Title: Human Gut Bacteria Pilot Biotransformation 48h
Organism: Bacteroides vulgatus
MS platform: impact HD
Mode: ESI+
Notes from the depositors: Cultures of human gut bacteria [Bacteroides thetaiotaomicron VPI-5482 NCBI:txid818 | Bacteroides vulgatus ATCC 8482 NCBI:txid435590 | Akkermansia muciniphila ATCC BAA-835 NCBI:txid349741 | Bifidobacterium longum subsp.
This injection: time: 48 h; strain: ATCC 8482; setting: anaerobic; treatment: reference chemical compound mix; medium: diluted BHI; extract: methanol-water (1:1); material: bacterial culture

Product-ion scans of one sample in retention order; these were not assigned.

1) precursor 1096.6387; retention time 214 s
1096.6375 14
867.5311 2
827.4295 4
721.4245 2
625.3757 10
624.3724 32
607.3588 5
606.3625 10
596.3770 3
583.3234 4
572.3457 6
526.3062 3
525.3038 13
508.2817 6
507.2938 4
475.2826 5
474.2811 26
473.2763 100
426.2357 4
409.2060 3
396.2684 3
395.2646 9
376.2250 3
360.1918 3
296.1982 8
245.1175 3
230.1146 5
197.1309 4

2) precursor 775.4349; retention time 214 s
775.4310 6
625.3764 10
624.3721 28
607.3552 7
606.3651 13
584.3268 12
583.3228 32
525.3019 12
508.2817 9
455.2645 10
454.2332 5
426.2340 6
409.2102 8
395.2674 10
345.1850 16
344.1827 100
342.1822 8
296.1976 19
247.1288 6
245.1158 9
230.1155 12
229.1553 16
229.1195 9
227.1031 23
199.1097 8
197.1295 9
169.1347 7
70.0669 5

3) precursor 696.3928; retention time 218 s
638.3488 14
620.3342 6
584.3286 10
583.3235 40
555.3286 8
537.3054 6
486.2710 6
472.2918 10
456.2769 7
455.2650 19
427.2716 10
409.2460 5
358.2170 4
342.1828 18
296.2004 5
246.1203 14
245.1151 100
229.1542 7
228.1359 10
217.1341 4
200.1404 40
197.1283 4
195.1155 4
155.1195 5
120.0831 6
101.0729 4
86.0982 7
70.0660 10

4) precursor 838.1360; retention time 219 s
828.4335 5
827.4304 12
654.3583 5
653.3634 19
639.3601 4
638.3484 10
636.3379 5
635.3524 5
620.3375 5
584.3278 12
583.3234 37
537.3018 4
472.2908 6
456.2650 4
455.2649 12
453.2495 11
427.2749 6
425.2494 4
395.2635 5
342.1837 11
340.1631 13
296.1988 5
247.1171 4
246.1181 11
245.1150 100
229.1535 5
226.1185 8
197.1290 6

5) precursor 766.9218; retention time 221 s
682.3927 10
608.3471 13
607.3486 30
584.3270 30
583.3243 64
555.3287 12
509.2801 29
508.2767 93
480.2830 24
472.2923 8
455.2653 21
410.2124 25
409.2092 92
382.2181 10
381.2153 36
345.1856 19
344.1829 100
342.1846 14
310.1425 26
296.1979 9
292.1306 7
268.2050 8
245.1284 7
229.1172 9
227.1041 27
199.1081 9
197.1293 8
169.1351 23

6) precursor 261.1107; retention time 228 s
261.1107 100
214.2180 8
201.0154 9
185.9927 4
183.0084 6
170.0675 6
159.0081 4
158.0594 4
157.0299 5
154.0712 7
136.0782 7
127.0390 7
120.0820 16
110.0736 4
105.0332 5
103.0551 4

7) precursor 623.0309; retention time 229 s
623.0323 100
559.0159 4
558.0167 29
541.0086 8
540.0059 89
477.9900 34
475.9938 18
457.9875 4
455.9882 14
415.9727 10
413.9766 11
393.9711 15
351.9604 6
331.9564 7
289.9444 5
229.1557 6

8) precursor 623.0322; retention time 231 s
623.0315 100
558.0148 33
541.0082 9
540.0057 86
478.9874 4
477.9906 33
475.9946 16
457.9820 6
455.9873 15
415.9739 14
413.9775 11
393.9710 13
353.9558 5
351.9602 6
331.9529 9
290.9280 4
289.9442 4

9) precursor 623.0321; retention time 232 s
623.0326 99
559.0205 4
558.0176 33
541.0077 7
540.0060 100
477.9892 36
475.9919 21
457.9837 6
455.9888 14
415.9729 12
413.9769 12
395.9717 4
393.9704 17
351.9614 7
331.9540 9
291.9410 4
289.9450 7

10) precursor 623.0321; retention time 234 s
623.0320 100
558.0165 31
541.0092 10
540.0070 91
477.9895 34
475.9948 19
457.9808 5
455.9897 16
415.9731 14
413.9783 13
393.9715 18
351.9623 7
331.9557 9
289.9434 5
287.9488 4

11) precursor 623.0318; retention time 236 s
623.0316 100
558.0170 35
541.0118 9
540.0064 98
477.9890 41
475.9926 22
457.9812 6
455.9885 17
415.9736 15
413.9778 17
395.9688 5
393.9722 21
353.9573 5
351.9616 9
331.9539 11
289.9435 7
287.9467 4

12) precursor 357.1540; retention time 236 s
355.2523 4
355.1115 5
325.1292 7
312.1165 11
311.1111 100
310.1177 17
292.1053 15
282.1327 3
264.1135 8
213.0595 8
207.0929 4
201.0905 4
195.0871 4
195.0586 9
195.0061 4
185.0739 21
179.0684 5
168.0834 7
168.0415 4
167.0613 7
156.0818 4
131.0504 5
110.0715 4

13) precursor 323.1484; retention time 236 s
323.1443 100
216.1251 18
201.0103 52
186.9278 19
183.9914 22
183.0004 53
180.1608 17
145.0897 17
135.0876 17
120.0861 22
110.0708 38
84.0836 22

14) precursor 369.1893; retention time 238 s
369.1895 100
367.1720 4
367.1199 15
352.0937 2
351.0885 3
334.0843 1
323.0931 1
306.0853 1
305.0819 1
288.0780 1
282.0927 1
279.0980 1
235.0751 1
198.0904 1
187.0403 1
177.0548 2
164.0467 1
159.0433 1
154.0233 1
151.0413 1
150.0327 1
147.0472 1
145.0676 1
145.0321 1
138.0636 1
137.0560 1
123.0423 1
119.0502 1

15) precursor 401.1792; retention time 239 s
399.2095 13
369.1539 7
356.1372 16
355.1374 100
325.1605 5
309.1281 3
286.0462 3
267.1288 5
266.1294 11
261.1114 4
226.1181 3
223.0930 7
215.0335 3
213.0640 6
188.1482 4
185.0739 10
154.0608 3
144.0804 3
135.0405 5
121.0669 4
110.0729 6
103.0555 3
84.0809 4

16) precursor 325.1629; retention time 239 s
325.1632 100
323.1544 2
280.1516 2
251.1544 1
213.0646 11
195.0558 3
193.1052 3
186.0766 5
185.0720 32
176.1196 1
175.1129 1
173.9012 1
169.0847 1
167.0617 7
144.0664 1
140.0519 2
120.0787 1
91.0523 1
79.0216 1

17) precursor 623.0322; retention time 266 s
623.0325 100
559.0195 4
558.0187 34
541.0096 10
540.0070 84
477.9888 37
475.9939 17
457.9818 6
455.9905 16
415.9740 12
413.9737 9
393.9712 20
373.9638 4
351.9634 7
331.9546 8
289.9461 4

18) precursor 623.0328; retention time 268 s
623.0327 100
559.0173 5
558.0161 31
541.0074 11
540.0057 100
478.9876 5
477.9901 35
475.9937 20
457.9843 6
455.9886 16
415.9744 14
413.9789 15
393.9710 17
373.9659 6
353.9554 5
351.9601 9
331.9548 7
289.9458 6

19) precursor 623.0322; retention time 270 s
623.0316 100
558.0176 27
541.0080 9
540.0061 82
477.9897 32
475.9932 16
457.9812 4
455.9878 14
415.9739 10
413.9780 12
393.9725 15
351.9634 6
331.9559 9
289.9424 5

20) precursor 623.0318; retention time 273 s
623.0327 100
559.0197 5
558.0173 29
541.0106 10
540.0066 88
478.9850 4
477.9905 40
475.9949 23
457.9838 6
455.9897 19
415.9735 14
413.9774 13
393.9706 20
351.9603 7
331.9546 11
289.9453 8

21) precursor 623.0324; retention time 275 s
623.0323 100
559.0206 4
558.0168 35
541.0085 9
540.0068 98
477.9901 30
475.9950 18
457.9838 6
455.9868 14
415.9733 13
413.9765 12
395.9672 5
393.9721 15
353.9568 5
351.9590 7
331.9543 11
289.9417 4

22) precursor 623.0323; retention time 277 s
623.0323 99
559.0204 4
558.0176 32
541.0103 10
540.0062 100
477.9901 39
475.9937 23
457.9853 5
455.9880 18
415.9727 15
413.9774 14
395.9649 4
393.9713 20
353.9554 6
351.9604 7
331.9554 10
291.9402 5
289.9441 8
287.9468 4
269.9372 4

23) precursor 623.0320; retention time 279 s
623.0325 100
558.0165 30
541.0070 7
540.0062 89
478.9890 4
477.9894 34
475.9935 21
457.9819 4
455.9869 17
415.9720 12
413.9781 10
393.9713 17
353.9575 4
351.9626 6
331.9556 10

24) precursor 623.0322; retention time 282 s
623.0328 100
558.0172 33
541.0121 11
540.0052 83
477.9902 37
475.9937 18
457.9834 5
455.9884 16
415.9718 13
413.9769 11
393.9686 15
351.9606 8
337.1077 5
331.9541 8

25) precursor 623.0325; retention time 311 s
623.0330 100
558.0153 30
541.0122 8
540.0065 79
478.9862 3
477.9904 28
475.9943 16
457.9852 4
455.9887 14
415.9727 13
413.9781 10
393.9713 14
353.9561 4
351.9611 6
331.9547 11
289.9428 5
287.9485 4

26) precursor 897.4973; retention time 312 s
897.4963 100
230.1127 2
133.0860 2
107.9691 2
105.0706 3
89.0611 2

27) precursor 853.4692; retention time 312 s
853.4701 100
850.5327 2
765.4268 2
234.0809 2
233.0804 7
105.0733 2

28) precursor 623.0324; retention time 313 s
623.0333 100
558.0172 27
541.0076 8
540.0074 92
477.9904 36
475.9950 17
457.9838 6
455.9888 17
415.9729 11
413.9762 11
395.9711 5
393.9727 17
353.9583 4
351.9612 7
331.9545 7
287.9481 4

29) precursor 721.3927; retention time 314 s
721.3915 100
386.1750 2
385.1772 6
141.0525 2
105.0697 4

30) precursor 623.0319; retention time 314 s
623.0317 100
559.0209 5
558.0163 34
541.0081 10
540.0063 93
478.9925 4
477.9895 33
475.9927 19
457.9815 5
455.9879 17
415.9734 12
413.9787 13
393.9703 20
353.9543 4
351.9611 6
333.9500 5
331.9548 11
311.9461 4
289.9432 5
